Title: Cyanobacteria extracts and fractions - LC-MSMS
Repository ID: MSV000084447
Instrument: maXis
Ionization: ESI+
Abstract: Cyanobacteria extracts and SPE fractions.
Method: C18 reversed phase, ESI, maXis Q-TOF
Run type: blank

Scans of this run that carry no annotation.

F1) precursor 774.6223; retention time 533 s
200.9338 0.05
226.9351 0.05
284.8029 0.05
299.0492 0.07
355.0590 0.10
359.0210 0.05
706.6342 1.00
707.6400 0.41
708.6441 0.19
709.6303 0.04

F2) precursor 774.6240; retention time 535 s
80.9128 0.11
162.8822 0.06
200.9337 0.06
218.8998 0.06
297.0766 0.05
299.0564 0.09
339.1876 0.06
342.7633 0.10
355.0630 0.06
356.0568 0.06
706.6342 1.00
707.6390 0.77
708.6392 0.22
728.6075 0.06

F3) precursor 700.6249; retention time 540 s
90.9446 0.03
158.9418 0.02
190.8801 0.03
276.2536 0.04
284.8086 0.05
285.7963 0.03
346.7772 0.03
355.0623 0.03
356.0480 0.02
680.6339 0.03
697.6351 0.03
698.4807 0.07
699.0034 0.04
700.6248 1.00

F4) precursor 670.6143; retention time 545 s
184.8651 0.04
200.9333 0.05
218.9030 0.03
226.9328 0.03
262.2365 0.21
264.2504 0.05
280.2500 0.05
284.8012 0.07
301.0473 0.03
342.7609 0.04
359.0164 0.04
622.0250 0.04
668.6042 0.07
670.6126 1.00

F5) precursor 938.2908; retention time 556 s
223.0447 0.12
237.0616 0.43
238.0627 0.13
284.9970 0.15
299.0495 0.15
341.0063 0.11
355.0613 1.00
356.0620 0.34
357.0581 0.13
359.0195 0.36
371.0905 0.42
429.0817 0.31
430.0842 0.14
445.1155 0.12

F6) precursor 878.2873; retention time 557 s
158.9383 0.11
226.9337 0.07
355.0599 0.12
359.0478 0.26
433.0699 0.33
467.1022 0.33
468.0963 0.16
469.0938 0.09
541.1169 1.00
542.1228 0.35
543.1152 0.27
544.1151 0.12
670.6108 0.27
671.6141 0.10

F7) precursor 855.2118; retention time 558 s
223.0458 0.11
299.0484 0.12
355.0618 0.29
356.0621 0.18
357.0573 0.26
358.0582 0.08
359.0207 0.11
360.0166 0.07
361.0170 0.08
371.0919 0.09
373.0925 0.07
430.0808 0.07
431.0812 0.07
855.2100 1.00

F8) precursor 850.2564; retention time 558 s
223.0459 0.24
284.9962 0.17
299.0491 0.44
300.0478 0.13
341.0079 0.15
355.0604 1.00
356.0613 0.33
357.0583 0.20
359.0208 0.32
361.0203 0.15
371.0927 0.39
372.0924 0.20
429.0817 0.21
445.1161 0.15

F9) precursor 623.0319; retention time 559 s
289.9302 0.05
331.9440 0.13
351.9511 0.09
393.9613 0.17
413.9724 0.10
415.9661 0.10
455.9823 0.19
457.9773 0.06
475.9911 0.18
477.9851 0.28
540.0037 0.84
541.0078 0.11
558.0150 0.28
623.0318 1.00

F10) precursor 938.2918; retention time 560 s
223.0466 0.13
237.0617 0.54
284.9958 0.14
299.0483 0.30
341.0076 0.12
355.0613 1.00
356.0629 0.26
357.0582 0.20
359.0196 0.30
371.0927 0.34
372.0918 0.13
429.0836 0.36
430.0847 0.14
445.1145 0.11

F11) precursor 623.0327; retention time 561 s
331.9434 0.12
351.9520 0.10
373.9568 0.05
393.9621 0.13
413.9690 0.11
415.9620 0.08
455.9833 0.16
475.9901 0.16
477.9873 0.32
478.9789 0.07
540.0027 0.83
541.0037 0.09
558.0167 0.25
623.0340 1.00

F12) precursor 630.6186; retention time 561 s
250.2363 0.06
262.2376 1.00
263.2414 0.14
280.2497 0.13

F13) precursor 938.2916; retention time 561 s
223.0440 0.20
237.0626 0.65
299.0505 0.41
300.0510 0.13
355.0600 1.00
356.0594 0.45
357.0593 0.21
359.0210 0.43
360.0188 0.15
371.0935 0.46
372.0893 0.19
429.0815 0.40
431.0766 0.14
445.1114 0.17

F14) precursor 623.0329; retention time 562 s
289.9301 0.06
331.9444 0.11
333.9361 0.05
393.9645 0.18
413.9718 0.13
415.9661 0.12
455.9837 0.14
457.9789 0.05
475.9905 0.28
477.9869 0.34
540.0037 0.88
541.0046 0.10
558.0157 0.29
623.0322 1.00

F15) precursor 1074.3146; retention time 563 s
223.0467 0.11
284.9973 0.12
299.0496 0.30
341.0092 0.13
355.0605 1.00
356.0611 0.32
357.0587 0.21
359.0193 0.32
371.0922 0.43
372.0925 0.19
373.0888 0.12
429.0824 0.40
430.0833 0.16
445.1141 0.19

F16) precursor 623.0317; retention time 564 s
289.9313 0.07
331.9441 0.10
351.9526 0.06
373.9572 0.07
393.9634 0.18
413.9714 0.14
415.9633 0.14
455.9797 0.18
475.9890 0.17
477.9853 0.30
540.0037 0.82
541.0050 0.06
558.0162 0.28
623.0322 1.00

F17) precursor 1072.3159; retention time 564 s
223.0451 0.13
281.0367 0.14
284.9950 0.10
299.0481 0.34
355.0603 1.00
356.0610 0.36
357.0597 0.17
359.0176 0.29
371.0924 0.51
372.0938 0.18
429.0832 0.36
430.0836 0.16
445.1132 0.21
446.1141 0.10

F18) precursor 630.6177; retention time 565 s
223.0410 0.04
226.9344 0.05
250.2379 0.07
262.2385 1.00
263.2428 0.18
280.2482 0.18
281.2538 0.04
284.9969 0.05
355.0551 0.05
630.6203 0.06

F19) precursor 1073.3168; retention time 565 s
223.0458 0.12
284.9955 0.12
299.0492 0.29
355.0604 1.00
356.0616 0.32
357.0593 0.18
359.0191 0.30
360.0201 0.09
371.0932 0.41
372.0937 0.15
429.0822 0.35
430.0851 0.13
431.0811 0.09
445.1148 0.18

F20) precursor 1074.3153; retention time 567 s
223.0460 0.14
284.9967 0.13
299.0493 0.28
341.0082 0.11
355.0607 1.00
356.0616 0.33
357.0591 0.22
359.0206 0.34
360.0216 0.11
371.0922 0.51
372.0944 0.16
429.0818 0.38
430.0829 0.13
445.1137 0.17

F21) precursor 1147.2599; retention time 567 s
467.0960 0.28
541.1171 1.00
542.1218 0.55
543.1205 0.25
581.1177 0.37
582.1136 0.21
615.1389 0.33
616.1449 0.21
617.1385 0.23
1077.2706 0.78
1078.2714 0.73
1079.2668 0.57
1080.2697 0.32
1081.2661 0.31

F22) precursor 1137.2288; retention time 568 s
1077.2721 1.00
1078.2722 0.85
1079.2736 0.72
1080.2676 0.44
1081.2722 0.34
1082.2661 0.15
1084.2810 0.04
1135.2302 0.08
1137.2430 0.06

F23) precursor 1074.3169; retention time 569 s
223.0460 0.12
281.0380 0.10
284.9982 0.13
299.0494 0.24
355.0608 1.00
356.0612 0.27
357.0587 0.20
359.0198 0.36
360.0197 0.10
371.0923 0.49
372.0935 0.16
429.0831 0.33
430.0836 0.12
445.1125 0.17

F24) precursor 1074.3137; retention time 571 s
167.0324 0.10
223.0436 0.13
225.0231 0.14
284.9962 0.12
299.0487 0.31
355.0601 1.00
356.0598 0.36
357.0565 0.22
359.0179 0.31
371.0925 0.47
372.0953 0.18
429.0818 0.49
445.1156 0.25
446.1171 0.14

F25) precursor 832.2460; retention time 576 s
149.0200 0.12
167.0323 0.17
221.0666 0.23
225.0256 0.17
239.0787 0.35
240.0786 0.13
281.0383 0.18
284.9962 0.11
299.0504 0.44
355.0598 1.00
356.0611 0.35
357.0603 0.20
359.0188 0.17
429.0807 0.16

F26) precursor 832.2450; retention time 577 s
149.0197 0.16
221.0673 0.19
225.0234 0.11
239.0776 0.28
281.0365 0.18
284.9951 0.11
299.0493 0.38
300.0515 0.17
355.0605 1.00
356.0623 0.28
357.0598 0.18
359.0158 0.18
415.0276 0.19
429.0816 0.16

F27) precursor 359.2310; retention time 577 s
90.9432 0.14
184.8680 0.05
359.2328 1.00

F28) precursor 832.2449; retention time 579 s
149.0196 0.11
167.0322 0.11
221.0662 0.15
239.0781 0.36
281.0388 0.16
284.9979 0.13
299.0490 0.43
300.0511 0.11
355.0600 1.00
356.0616 0.30
357.0573 0.21
359.0196 0.25
415.0288 0.18
429.0819 0.16

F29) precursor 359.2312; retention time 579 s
90.9423 0.11
293.1285 0.05
357.1919 0.05
359.2306 1.00

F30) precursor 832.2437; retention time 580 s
149.0202 0.12
167.0319 0.10
221.0677 0.15
239.0786 0.29
281.0370 0.18
299.0487 0.39
300.0512 0.11
355.0596 1.00
356.0604 0.35
357.0574 0.19
359.0187 0.15
415.0302 0.17
429.0821 0.13
430.0860 0.09

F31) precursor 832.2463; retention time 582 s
149.0193 0.13
221.0663 0.21
225.0247 0.14
239.0784 0.52
281.0376 0.23
284.9972 0.11
299.0505 0.58
300.0492 0.10
355.0604 1.00
356.0603 0.42
357.0589 0.22
359.0200 0.22
415.0293 0.20
429.0820 0.17

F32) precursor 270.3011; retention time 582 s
148.0614 0.04
186.2008 0.33
226.2359 0.26
227.2473 0.08
270.3004 1.00

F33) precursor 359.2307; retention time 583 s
82.9092 0.06
90.9435 0.19
359.2296 1.00

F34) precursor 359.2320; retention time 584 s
90.9441 0.04
359.2322 1.00

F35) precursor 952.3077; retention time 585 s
237.0629 0.34
355.0535 0.08
359.0480 0.13
433.0699 0.25
434.0712 0.09
467.0957 0.24
507.0893 0.15
541.1184 1.00
542.1210 0.45
543.1155 0.35
544.1207 0.10
545.1172 0.08
615.1378 0.15
616.1418 0.09

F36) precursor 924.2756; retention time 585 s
223.0453 0.18
284.9945 0.12
299.0489 0.44
355.0605 1.00
356.0619 0.50
357.0634 0.19
359.0205 0.46
360.0185 0.13
371.0933 0.54
372.0917 0.20
373.0807 0.15
429.0838 0.42
430.0782 0.24
445.1156 0.24

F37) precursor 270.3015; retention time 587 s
186.2014 0.34
187.1991 0.05
226.2306 0.09
227.2399 0.04
254.2399 0.05
270.3004 1.00

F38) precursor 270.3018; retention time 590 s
86.0624 0.04
184.1849 0.06
186.2000 0.48
187.1998 0.06
226.2350 0.23
227.2400 0.06
230.1239 0.07
268.2551 0.04
270.3007 1.00

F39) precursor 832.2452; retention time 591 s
149.0201 0.11
167.0321 0.16
221.0656 0.22
225.0246 0.13
239.0778 0.42
281.0372 0.21
299.0488 0.48
300.0502 0.15
355.0606 1.00
356.0612 0.34
357.0585 0.20
359.0203 0.26
415.0302 0.18
429.0828 0.14

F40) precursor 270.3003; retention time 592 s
102.0966 0.06
184.1873 0.05
186.2007 0.28
226.2357 0.22
227.2367 0.10
268.2494 0.05
270.3019 1.00

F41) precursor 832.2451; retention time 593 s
167.0318 0.15
221.0663 0.18
225.0261 0.14
239.0784 0.38
281.0367 0.20
284.9980 0.12
299.0486 0.50
300.0484 0.14
355.0602 1.00
356.0609 0.38
357.0582 0.21
359.0186 0.18
415.0286 0.15
429.0833 0.12

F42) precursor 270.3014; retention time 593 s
102.0974 0.07
114.0993 0.05
184.8659 0.04
186.2023 0.28
187.2003 0.09
226.2378 0.17
270.3023 1.00

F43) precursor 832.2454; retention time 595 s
149.0197 0.14
167.0326 0.13
221.0659 0.20
225.0254 0.14
239.0783 0.36
281.0378 0.19
299.0493 0.48
300.0516 0.13
355.0605 1.00
356.0616 0.36
357.0593 0.20
359.0190 0.17
415.0294 0.15
429.0818 0.14

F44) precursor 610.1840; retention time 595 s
149.0189 0.12
167.0333 0.11
221.0660 0.15
239.0784 0.24
266.9823 0.10
281.0395 0.10
284.9969 0.30
299.0489 0.33
300.0504 0.10
355.0599 1.00
356.0611 0.27
357.0584 0.16
415.0270 0.23
418.9908 0.15

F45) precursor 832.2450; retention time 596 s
149.0192 0.13
167.0322 0.15
221.0658 0.22
225.0245 0.14
239.0786 0.39
281.0366 0.19
299.0491 0.52
300.0501 0.13
355.0605 1.00
356.0618 0.34
357.0585 0.23
359.0191 0.19
415.0302 0.17
429.0832 0.14

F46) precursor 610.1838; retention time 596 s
73.0103 0.10
149.0188 0.16
167.0312 0.12
221.0662 0.29
239.0775 0.40
266.9868 0.11
281.0364 0.14
284.9958 0.43
299.0486 0.39
300.0498 0.12
355.0603 1.00
356.0607 0.31
357.0586 0.24
418.9883 0.16

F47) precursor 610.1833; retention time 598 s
147.0397 0.13
200.9346 0.20
221.0666 0.09
239.0778 0.16
266.9834 0.15
284.9945 0.31
286.9955 0.10
299.0475 0.36
299.2978 0.09
355.0592 1.00
356.0587 0.35
357.0580 0.15
400.9767 0.09
418.9873 0.11

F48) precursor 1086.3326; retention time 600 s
237.0625 0.42
284.9973 0.13
299.0494 0.37
341.0071 0.12
355.0610 1.00
356.0623 0.24
357.0592 0.17
359.0201 0.33
371.0930 0.49
372.0930 0.18
373.0869 0.14
429.0831 0.42
430.0840 0.13
445.1143 0.21

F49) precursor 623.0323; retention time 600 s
311.9366 0.06
331.9442 0.09
351.9517 0.08
393.9603 0.15
413.9679 0.06
415.9660 0.09
455.9875 0.06
475.9852 0.17
477.9839 0.21
478.9865 0.05
540.0048 1.00
541.0067 0.10
558.0151 0.22
623.0307 0.96

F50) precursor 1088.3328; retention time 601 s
237.0628 0.65
238.0623 0.12
281.0370 0.12
299.0491 0.37
355.0605 1.00
356.0617 0.42
357.0599 0.23
359.0178 0.30
371.0939 0.52
372.0926 0.15
373.0888 0.11
429.0831 0.42
430.0815 0.18
445.1171 0.17

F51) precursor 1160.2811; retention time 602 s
467.0984 0.16
521.1065 0.25
541.1176 0.59
542.1174 0.34
595.1219 0.41
596.1287 0.22
615.1367 0.16
617.1373 0.16
1091.2887 1.00
1092.2850 0.97
1093.2869 0.94
1094.2910 0.63
1095.2880 0.40
1096.2834 0.19

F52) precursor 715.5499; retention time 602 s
90.9433 0.10
329.2329 0.05
647.5578 1.00
648.5646 0.47
649.5595 0.17

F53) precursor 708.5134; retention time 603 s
439.1985 0.16
495.2621 0.84
496.2659 0.23
497.2668 0.04
551.3267 1.00
552.3297 0.37
553.3281 0.06
607.3903 0.99
608.3956 0.46
609.3981 0.07
663.4539 0.74
664.4581 0.36
665.4553 0.13

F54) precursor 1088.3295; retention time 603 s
223.0456 0.12
237.0628 0.57
238.0630 0.14
239.0778 0.12
299.0492 0.32
355.0595 1.00
356.0610 0.32
357.0583 0.20
359.0194 0.30
371.0911 0.39
372.0940 0.14
429.0817 0.37
430.0837 0.11
445.1155 0.17

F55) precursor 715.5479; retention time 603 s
90.9440 0.05
329.2310 0.06
647.5584 1.00
648.5614 0.52
649.5595 0.10

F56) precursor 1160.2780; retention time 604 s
467.0977 0.28
541.1169 0.58
542.1178 0.32
543.1180 0.18
595.1273 0.37
596.1265 0.26
615.1413 0.20
669.1499 0.19
1091.2854 1.00
1092.2889 0.80
1093.2881 0.97
1094.2837 0.65
1095.2816 0.31
1096.2885 0.19

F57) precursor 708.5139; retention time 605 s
439.1971 0.15
440.2027 0.05
495.2618 0.80
496.2648 0.27
497.2710 0.06
551.3275 1.00
552.3304 0.34
553.3344 0.07
607.3898 0.91
608.3931 0.36
609.3979 0.08
663.4547 0.60
664.4589 0.34
665.4625 0.07

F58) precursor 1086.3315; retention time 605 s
237.0619 0.60
238.0622 0.12
299.0497 0.35
341.0082 0.11
355.0605 1.00
356.0613 0.36
357.0576 0.17
359.0187 0.21
371.0934 0.49
372.0939 0.14
429.0830 0.40
430.0823 0.12
445.1137 0.23
503.1064 0.11

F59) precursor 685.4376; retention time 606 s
685.4371 1.00

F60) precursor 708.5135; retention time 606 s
439.1985 0.12
495.2621 0.76
496.2662 0.25
497.2687 0.06
551.3259 1.00
552.3303 0.35
553.3359 0.06
607.3905 0.99
608.3948 0.38
609.3984 0.09
663.4536 0.71
664.4564 0.36
665.4614 0.08

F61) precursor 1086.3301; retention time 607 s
237.0629 0.49
239.0763 0.11
281.0362 0.11
299.0492 0.33
300.0512 0.11
355.0599 1.00
356.0605 0.32
357.0568 0.18
359.0190 0.27
371.0934 0.43
372.0922 0.17
429.0827 0.34
430.0841 0.15
445.1147 0.22

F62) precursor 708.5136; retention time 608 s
439.1966 0.15
495.2627 0.73
496.2668 0.26
497.2640 0.06
551.3259 0.92
552.3295 0.38
553.3293 0.07
607.3901 1.00
608.3949 0.37
609.4037 0.07
663.4550 0.71
664.4570 0.34
665.4582 0.07

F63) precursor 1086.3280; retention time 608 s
223.0456 0.12
237.0626 0.54
281.0366 0.13
284.9961 0.12
299.0491 0.33
355.0597 1.00
356.0610 0.35
357.0580 0.20
359.0193 0.33
371.0921 0.46
372.0937 0.17
429.0829 0.39
430.0813 0.22
445.1131 0.20

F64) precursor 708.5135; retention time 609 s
439.1971 0.22
440.2047 0.08
495.2610 0.71
496.2662 0.23
497.2686 0.06
551.3271 0.93
552.3300 0.46
553.3298 0.05
607.3904 1.00
608.3966 0.34
663.4562 0.74
664.4548 0.26
665.4557 0.08

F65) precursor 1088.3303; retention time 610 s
237.0621 0.55
238.0622 0.12
239.0751 0.11
299.0499 0.32
355.0602 1.00
356.0612 0.31
357.0578 0.19
359.0190 0.28
371.0923 0.41
372.0932 0.14
373.0898 0.12
429.0825 0.36
430.0819 0.14
445.1145 0.14

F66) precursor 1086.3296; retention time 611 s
223.0447 0.12
237.0621 0.56
238.0639 0.11
284.9959 0.13
299.0497 0.32
355.0605 1.00
356.0604 0.33
357.0581 0.18
359.0196 0.28
371.0918 0.39
372.0938 0.12
429.0820 0.29
430.0834 0.14
445.1136 0.18

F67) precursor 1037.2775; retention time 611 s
167.0313 0.25
221.0661 0.31
225.0249 0.28
239.0783 0.49
281.0381 0.22
299.0498 0.79
300.0503 0.17
355.0600 1.00
356.0602 0.38
357.0605 0.22
359.0201 0.40
360.0211 0.17
415.0290 0.26
429.0836 0.22

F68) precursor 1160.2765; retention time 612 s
467.0973 0.20
521.1061 0.19
541.1185 0.49
542.1212 0.28
543.1202 0.19
595.1270 0.36
596.1266 0.17
597.1277 0.16
615.1385 0.18
1091.2859 1.00
1092.2866 0.88
1093.2845 0.86
1094.2860 0.51
1095.2847 0.33

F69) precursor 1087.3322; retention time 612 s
237.0622 0.56
238.0626 0.11
239.0740 0.11
281.0371 0.11
299.0495 0.30
355.0607 1.00
356.0619 0.34
357.0596 0.19
359.0196 0.32
371.0924 0.42
372.0938 0.14
429.0818 0.34
430.0826 0.14
445.1136 0.17

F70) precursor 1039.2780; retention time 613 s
149.0189 0.16
167.0319 0.17
221.0659 0.28
225.0250 0.23
239.0783 0.52
281.0382 0.29
299.0489 0.76
300.0491 0.17
355.0608 1.00
356.0613 0.40
357.0574 0.23
359.0190 0.33
415.0300 0.19
429.0815 0.35

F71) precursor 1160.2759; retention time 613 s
467.0974 0.25
521.1063 0.17
541.1210 0.54
542.1199 0.29
595.1270 0.34
596.1279 0.18
597.1309 0.16
615.1434 0.16
669.1472 0.14
1091.2878 1.00
1092.2885 0.87
1093.2854 0.68
1094.2871 0.60
1095.2860 0.27

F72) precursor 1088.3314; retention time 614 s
237.0626 0.55
238.0642 0.11
281.0370 0.11
299.0505 0.35
355.0607 1.00
356.0616 0.34
357.0591 0.21
359.0186 0.33
371.0927 0.42
372.0941 0.15
373.0868 0.12
429.0829 0.41
430.0844 0.17
445.1157 0.15

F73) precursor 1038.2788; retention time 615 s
149.0195 0.17
167.0319 0.23
221.0658 0.31
225.0247 0.33
239.0783 0.51
281.0365 0.22
299.0491 0.79
300.0511 0.17
355.0597 1.00
356.0609 0.35
357.0572 0.23
359.0193 0.42
415.0301 0.23
429.0834 0.28

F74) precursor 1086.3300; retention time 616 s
237.0623 0.50
238.0636 0.13
284.9961 0.12
299.0489 0.29
355.0608 1.00
356.0620 0.29
357.0590 0.21
359.0193 0.29
360.0210 0.12
371.0924 0.39
372.0930 0.15
429.0825 0.36
430.0837 0.14
445.1144 0.17

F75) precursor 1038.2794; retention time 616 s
149.0194 0.22
167.0326 0.21
221.0667 0.27
225.0248 0.26
239.0786 0.55
281.0380 0.21
299.0492 0.70
300.0487 0.26
355.0607 1.00
356.0624 0.42
357.0583 0.22
359.0187 0.34
415.0308 0.26
429.0834 0.30

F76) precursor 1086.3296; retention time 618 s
237.0627 0.59
238.0644 0.14
281.0367 0.14
284.9962 0.15
299.0491 0.36
355.0606 1.00
356.0617 0.31
357.0595 0.14
359.0201 0.30
371.0917 0.40
372.0948 0.17
429.0833 0.38
430.0818 0.18
445.1170 0.15

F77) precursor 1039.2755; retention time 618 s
149.0204 0.21
167.0320 0.22
221.0643 0.22
225.0247 0.27
239.0781 0.50
281.0373 0.27
299.0502 0.72
300.0478 0.23
355.0605 1.00
356.0617 0.42
359.0174 0.37
360.0188 0.16
415.0308 0.16
429.0803 0.29

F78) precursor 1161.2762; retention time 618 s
467.0983 0.19
521.1058 0.19
541.1171 0.45
542.1141 0.24
595.1266 0.38
596.1304 0.15
597.1273 0.14
615.1463 0.18
1091.2902 0.99
1092.2854 1.00
1093.2883 0.76
1094.2844 0.51
1095.2853 0.31
1096.2777 0.13

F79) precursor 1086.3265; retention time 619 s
237.0623 0.61
284.9968 0.12
299.0490 0.37
341.0073 0.14
355.0604 1.00
356.0611 0.27
357.0606 0.20
359.0201 0.30
360.0197 0.11
371.0927 0.31
372.0930 0.13
429.0816 0.37
430.0838 0.17
445.1164 0.13

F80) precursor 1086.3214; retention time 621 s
237.0634 0.54
299.0496 0.42
300.0489 0.16
341.0082 0.16
355.0607 1.00
356.0599 0.42
357.0597 0.16
359.0169 0.39
360.0198 0.19
371.0923 0.53
372.0950 0.19
373.0827 0.18
429.0829 0.44
445.1152 0.24

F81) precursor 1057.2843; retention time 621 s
281.0356 0.16
284.9953 0.16
299.0481 0.31
300.0479 0.12
341.0056 0.11
355.0606 1.00
356.0594 0.31
357.0592 0.20
359.0167 0.29
371.0931 0.50
372.0907 0.13
429.0827 0.36
430.0854 0.12
445.1142 0.19

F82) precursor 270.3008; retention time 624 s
102.0967 0.05
184.1841 0.05
186.2003 0.38
187.2010 0.03
226.2344 0.17
268.2498 0.04
270.3015 1.00

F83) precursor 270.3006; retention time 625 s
100.0808 0.03
142.1351 0.04
184.1862 0.04
186.1996 0.34
187.2052 0.04
226.2348 0.11
227.2414 0.05
270.3014 1.00

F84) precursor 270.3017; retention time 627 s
85.0668 0.03
97.0679 0.04
100.0799 0.03
114.0980 0.03
184.1827 0.04
186.2018 0.38
187.2065 0.06
226.2355 0.11
227.2372 0.06
270.3012 1.00

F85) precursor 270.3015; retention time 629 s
97.0668 0.04
156.1512 0.04
184.1870 0.03
186.1998 0.32
226.2365 0.11
227.2408 0.04
254.2398 0.03
270.3017 1.00

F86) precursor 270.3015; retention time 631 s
186.2011 0.30
187.2090 0.03
226.2357 0.22
227.2336 0.04
268.2508 0.05
270.3018 1.00

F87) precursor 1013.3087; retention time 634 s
237.0616 1.00
284.9955 0.18
299.0476 0.31
300.0470 0.16
341.0057 0.17
355.0602 0.98
356.0617 0.35
357.0626 0.16
359.0172 0.29
361.0219 0.17
371.0913 0.61
429.0848 0.44
430.0833 0.22
445.1116 0.28

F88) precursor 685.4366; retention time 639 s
158.9413 0.11
226.9316 0.06
281.0227 0.05
285.0005 0.07
553.3025 0.05
685.4356 1.00

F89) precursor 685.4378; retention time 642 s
90.9464 0.06
107.9414 0.04
158.9409 0.09
226.9350 0.11
343.0090 0.04
343.1374 0.04
437.1930 0.05
685.4371 1.00

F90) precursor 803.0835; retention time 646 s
123.0894 0.02
226.9335 0.12
323.2864 0.03
362.9194 0.06
430.9030 0.04
467.0989 0.02
541.1133 0.04
803.0865 1.00

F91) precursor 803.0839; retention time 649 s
158.9385 0.02
226.9341 0.18
285.0276 0.02
294.9248 0.03
323.2867 0.04
362.9220 0.06
430.9035 0.05
487.3192 0.02
711.5401 0.02
799.7533 0.02
800.5718 0.02
803.0837 1.00
